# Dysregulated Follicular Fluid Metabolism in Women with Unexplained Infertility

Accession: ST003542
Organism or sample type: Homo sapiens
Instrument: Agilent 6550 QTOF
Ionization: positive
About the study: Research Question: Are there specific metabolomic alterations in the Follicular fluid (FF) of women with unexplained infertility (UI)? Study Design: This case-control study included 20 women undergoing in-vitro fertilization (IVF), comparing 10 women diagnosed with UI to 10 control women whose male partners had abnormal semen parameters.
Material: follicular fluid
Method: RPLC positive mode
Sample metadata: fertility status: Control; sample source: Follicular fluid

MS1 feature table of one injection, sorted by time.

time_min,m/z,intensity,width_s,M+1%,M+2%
4.66,158.9727,1.8e3,265,-,-
4.66,201.1592,1.2e3,29,-,-
4.72,315.2274,9.8e3,16,-,-
4.72,223.1308,7.3e3,55,22,-
4.72,351.2827,2.7e3,28,-,-
4.72,317.1550,2.5e3,20,-,-
4.72,257.0961,1.8e3,21,-,-
4.72,141.1259,1.2e3,46,-,-
4.81,363.1609,1.4e4,25,-,-
4.81,301.1172,9.5e3,28,-,-
4.81,125.0149,8.0e3,17,-,-
4.81,207.0564,7.6e3,13,-,-
4.81,171.1119,6.8e3,17,-,-
4.81,404.2616,5.6e3,28,29,-
4.81,298.2201,4.9e3,21,-,-
4.81,226.0798,4.0e3,13,-,-
4.81,254.1675,3.8e3,13,-,-
4.81,125.0591,3.8e3,67,-,-
4.81,211.1335,3.5e3,49,-,-
4.81,278.1467,2.2e3,44,-,-
4.81,409.2752,2.0e3,32,-,-
4.81,251.1984,1.5e3,46,-,-
4.81,355.1248,1.3e3,17,-,-
4.81,318.1557,9.4e2,20,-,-
4.86,111.0800,1.2e4,90,-,-
4.86,268.1530,9.3e3,40,-,-
4.86,184.1323,8.6e3,16,-,-
4.86,266.1376,5.5e3,16,-,-
4.86,179.0677,5.3e3,67,-,-
4.86,344.2049,4.4e3,39,-,-
4.86,348.2337,4.1e3,47,-,-
4.86,174.1477,3.4e3,16,-,-
4.86,309.1801,2.4e3,32,-,-
4.86,296.1841,2.3e3,35,-,-
4.86,164.1071,2.3e3,55,-,-
4.86,288.1419,2.2e3,20,-,-
4.86,310.1248,2.0e3,18,-,-
4.86,336.2375,1.9e3,21,-,-
4.86,320.2408,1.7e3,39,-,-
4.86,270.1676,1.6e3,36,-,-
4.86,211.0939,1.5e3,79,-,-
4.86,320.1997,1.3e3,20,-,-
4.94,273.1290,1.5e4,24,-,-
4.94,328.2308,1.1e4,15,-,-
4.94,163.0736,9.4e3,43,-,-
4.94,365.2296,7.1e3,48,21,-
4.94,113.0957,6.3e3,15,-,-
4.94,197.1168,3.5e3,40,-,-
4.94,182.1175,3.2e3,36,-,-
4.94,348.1637,2.8e3,32,-,-
4.94,144.1369,2.8e3,28,-,-
4.94,285.1792,2.3e3,56,-,-
4.94,260.2201,1.7e3,23,-,-
4.94,297.1687,1.5e3,40,-,-
4.94,429.1290,1.4e3,24,-,-
4.94,214.1438,1.1e3,15,-,-
4.99,178.0850,1.2e4,20,-,-
4.99,133.0847,1.1e4,23,-,-
4.99,151.1473,1.0e4,23,-,-
4.99,121.0282,9.9e3,43,-,-
4.99,172.1687,9.2e3,15,-,-
4.99,332.2052,8.4e3,20,-,-
4.99,244.1526,7.3e3,23,-,-
4.99,271.1520,6.8e3,32,-,-
4.99,202.0850,6.7e3,15,-,-
4.99,139.0742,6.4e3,50,-,-
4.99,244.2254,5.5e3,15,-,-
4.99,187.0946,4.7e3,15,-,-
4.99,333.2009,4.6e3,32,-,-
4.99,313.2131,3.9e3,38,-,-
4.99,269.1862,3.8e3,36,-,-
4.99,236.1389,3.8e3,15,-,-
4.99,227.1280,3.2e3,98,-,-
4.99,392.2624,3.2e3,36,-,-
4.99,331.2251,3.2e3,38,-,-
4.99,292.1564,3.2e3,12,-,-
4.99,213.1094,3.1e3,18,-,-
4.99,284.1477,3.1e3,27,-,-
4.99,142.1216,2.5e3,27,-,-
4.99,379.1923,2.2e3,35,-,-
4.99,265.1397,2.1e3,102,-,-
4.99,161.0606,2.0e3,59,-,-
4.99,130.9786,1.7e3,302,-,-
4.99,153.0541,1.6e3,61,-,-
4.99,156.1375,1.2e3,23,-,-
4.99,294.1707,1.2e3,18,-,-
5.06,258.1687,9.3e3,26,-,-
5.06,277.1412,6.6e3,40,-,-
5.06,315.1327,6.1e3,31,25,-
5.06,167.1421,5.5e3,28,-,-
5.06,312.2357,5.4e3,12,-,-
5.06,393.2204,4.7e3,15,-,-
5.06,116.1063,4.1e3,20,-,-
5.06,374.2503,4.1e3,45,-,-
5.06,390.2462,3.3e3,40,-,-
5.06,103.0746,3.2e3,41,-,-
5.06,328.1649,3.2e3,28,-,-
5.06,359.2167,2.8e3,23,-,-
5.06,222.1712,2.8e3,23,-,-
5.06,131.0682,2.5e3,105,-,-
5.06,369.1882,2.0e3,24,-,-
5.06,353.1922,1.7e3,36,-,-
5.06,258.1092,1.6e3,87,-,-
5.06,155.1420,1.5e3,38,-,-
5.06,205.0935,1.4e3,39,-,-
5.06,285.1287,1.2e3,40,-,-
5.12,109.1006,1.5e4,61,11,-
5.12,169.1312,1.2e4,26,-,-
5.12,146.1165,9.1e3,23,-,-
5.12,287.1447,8.7e3,15,-,-
5.12,251.1830,6.7e3,15,-,-
5.12,248.2110,4.1e3,26,-,-
5.12,289.2147,3.1e3,26,-,-
5.12,219.1009,2.8e3,27,-,-
5.12,249.1470,2.7e3,70,-,-
5.12,171.1002,2.3e3,18,-,-
5.12,225.1091,2.3e3,40,-,-
5.12,279.1559,1.9e3,77,-,-
5.12,210.1490,1.9e3,63,-,-
5.12,220.1760,1.3e3,15,-,-
5.12,252.1577,1.2e3,26,-,-
5.20,226.1788,1.1e4,27,-,-
5.20,402.2324,9.7e3,12,-,-
5.20,117.0687,8.4e3,55,-,-
5.20,385.2045,8.3e3,12,-,-
5.20,209.1160,7.6e3,67,-,-
5.20,330.1894,7.4e3,16,-,-
5.20,166.0861,6.3e3,31,-,-
5.20,155.1054,6.1e3,47,-,-
5.20,208.1683,5.8e3,19,-,-
5.20,374.2156,3.8e3,23,-,-
5.20,244.1891,3.4e3,23,-,-
5.20,281.1707,3.4e3,33,-,-
5.20,233.1159,3.1e3,41,-,-
5.20,226.1434,3.0e3,23,-,-
5.20,490.2608,2.5e3,19,-,-
5.20,254.1736,2.3e3,23,-,-
5.20,270.0603,2.2e3,23,-,-
5.20,349.2357,2.0e3,32,-,-
5.20,277.1777,1.9e3,75,-,-
5.20,367.2041,1.8e3,16,-,-
5.20,215.1400,1.8e3,36,-,-
5.20,154.1246,1.7e3,26,-,-
5.20,243.1000,1.6e3,51,-,-
5.20,210.1162,1.6e3,36,-,-
5.20,266.1721,1.6e3,26,-,-
5.20,299.1413,1.5e3,84,-,-
5.20,323.1829,1.4e3,35,-,-
5.20,139.0380,1.4e3,43,-,-
5.25,143.0008,1.5e4,432,-,-
5.25,149.0951,1.5e4,19,-,-
5.25,167.1055,1.2e4,26,13,-
5.25,333.1505,1.2e4,27,-,-
5.25,273.1824,7.6e3,36,-,-
5.25,314.2166,6.9e3,27,-,-
5.25,137.0955,6.8e3,57,-,-
5.25,259.1642,5.5e3,14,-,-
5.25,191.1050,4.7e3,58,-,-
5.25,198.1839,4.0e3,30,-,-
5.25,391.1973,3.6e3,19,-,-
5.25,207.1361,3.4e3,50,-,-
5.25,212.1270,3.3e3,19,-,-
5.25,137.0593,3.1e3,83,-,-
5.25,231.1353,2.9e3,71,-,-
5.25,365.1920,2.6e3,40,-,-
5.25,282.1985,2.2e3,14,-,-
5.25,263.1617,2.2e3,91,-,-
5.25,215.1736,2.1e3,23,-,-
5.25,265.1779,1.8e3,38,-,-
5.25,143.9983,1.7e3,99,-,-
5.25,313.1645,1.5e3,27,-,-
5.25,222.1481,1.5e3,20,-,-
5.25,240.1583,1.4e3,20,-,-
5.32,121.1007,1.4e4,33,-,-
5.32,209.0584,1.2e4,19,-,-
5.32,183.0795,1.2e4,29,17,-
5.32,183.1369,1.2e4,25,-,-
5.32,203.0510,1.0e4,23,-,-
5.32,151.1104,8.7e3,50,-,-
5.32,330.2249,8.2e3,23,-,-
5.32,205.1205,7.4e3,36,-,-
5.32,127.0745,7.3e3,14,-,-
5.32,284.1841,5.3e3,19,-,-
5.32,301.1610,4.2e3,33,-,-
5.32,184.1682,2.9e3,27,-,-
5.32,322.0542,2.8e3,44,-,-
5.32,290.2669,2.7e3,21,-,-
5.32,269.1343,2.2e3,75,-,-
5.32,266.2109,1.9e3,14,-,-
5.32,376.2660,1.6e3,31,-,-
5.37,372.2568,1.4e4,15,-,-
5.37,149.0585,6.4e3,36,-,-
5.37,128.1061,5.2e3,44,-,-
5.37,160.1319,4.9e3,15,-,-
5.37,719.2719,4.6e3,22,50,-
5.37,168.1374,4.0e3,22,-,-
5.37,225.1480,2.6e3,49,-,-
5.37,175.0749,1.9e3,87,-,-
5.44,103.0537,1.5e4,28,-,-
5.44,178.1215,1.3e4,53,-,-
